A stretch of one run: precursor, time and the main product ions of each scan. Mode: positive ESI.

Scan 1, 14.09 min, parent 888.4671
ProductMz|intensity %
419.2704|10
493.2531|100
493.8926|3
569.2845|8
703.3911|43
737.3757|26
777.4319|76
870.6298|3
871.4547|11

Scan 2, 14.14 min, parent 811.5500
ProductMz|intensity %
749.5880|3
750.5948|18
751.5360|100
752.2166|4
793.6041|52
794.5452|89
795.3406|3

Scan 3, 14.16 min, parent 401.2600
ProductMz|intensity %
199.0788|10
200.0798|7
201.0621|8
299.1964|26
300.1966|59
301.1982|100

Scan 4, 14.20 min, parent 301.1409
ProductMz|intensity %
179.1164|7
199.1208|63
200.0308|45
201.0398|33
203.1515|6
215.1273|6
217.0716|6
227.1465|8
231.0686|9
243.1179|7
244.0623|6
245.1401|39
253.2763|8
254.1779|10
255.1605|38
257.2942|6
265.2385|8
271.1709|6
273.1049|45
282.2764|34
283.1521|100
284.1538|8

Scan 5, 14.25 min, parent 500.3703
ProductMz|intensity %
119.0395|7
120.0177|3
359.2249|100
399.2256|4
464.1508|2
465.3105|2
482.2573|45
483.3159|44

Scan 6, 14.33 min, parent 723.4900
ProductMz|intensity %
662.5963|5
663.5082|32
705.6204|18
706.5093|100
707.2249|4

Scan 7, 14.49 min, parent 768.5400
ProductMz|intensity %
627.5619|13
707.5492|4
708.5242|14
750.5933|23
751.5290|100
752.1553|4

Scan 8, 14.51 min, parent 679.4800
ProductMz|intensity %
618.5214|4
619.4800|22
661.5647|21
662.5078|100

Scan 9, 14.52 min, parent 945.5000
ProductMz|intensity %
209.1074|3
457.2898|4
475.3320|24
476.3167|19
493.2757|88
494.2727|100
495.2355|3
570.3239|4
738.4999|4
741.5384|11
742.4418|45
759.4942|9
760.4186|56
777.4722|13
778.4439|69
809.7259|6
885.6799|3
909.4272|7
910.4816|50
911.3123|4
927.5674|9
928.6309|10

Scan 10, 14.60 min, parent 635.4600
ProductMz|intensity %
574.4597|4
575.4217|20
617.4843|44
618.4264|100
619.0946|4

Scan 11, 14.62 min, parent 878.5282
ProductMz|intensity %
229.0814|11
271.0139|86
343.1871|5
385.0833|27
403.3284|5
457.3519|5
499.1236|17
517.0402|7
590.4627|13
613.4897|6
687.4580|7
726.5711|9
727.4568|5
729.4734|7
742.6392|8
743.8600|5
801.6161|8
815.5143|10
842.9191|19
843.5389|100
860.4713|22
861.6625|36

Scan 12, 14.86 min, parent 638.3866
ProductMz|intensity %
184.1080|6
459.2017|5
578.5141|11
620.4468|100
621.4299|68

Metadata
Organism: Homo sapiens
Acquired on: LTQ Orbitrap Velos
Preparation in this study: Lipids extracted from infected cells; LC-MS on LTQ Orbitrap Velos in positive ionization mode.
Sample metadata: time: 12 h post-infection; method: lipidomics, positive ionization, LTQ Orbitrap Velos; treatment: mock infection; strain: 2B4; dose: MOI 5; material: cells
Project: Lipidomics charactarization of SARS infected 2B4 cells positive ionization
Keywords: proteomics
MassIVE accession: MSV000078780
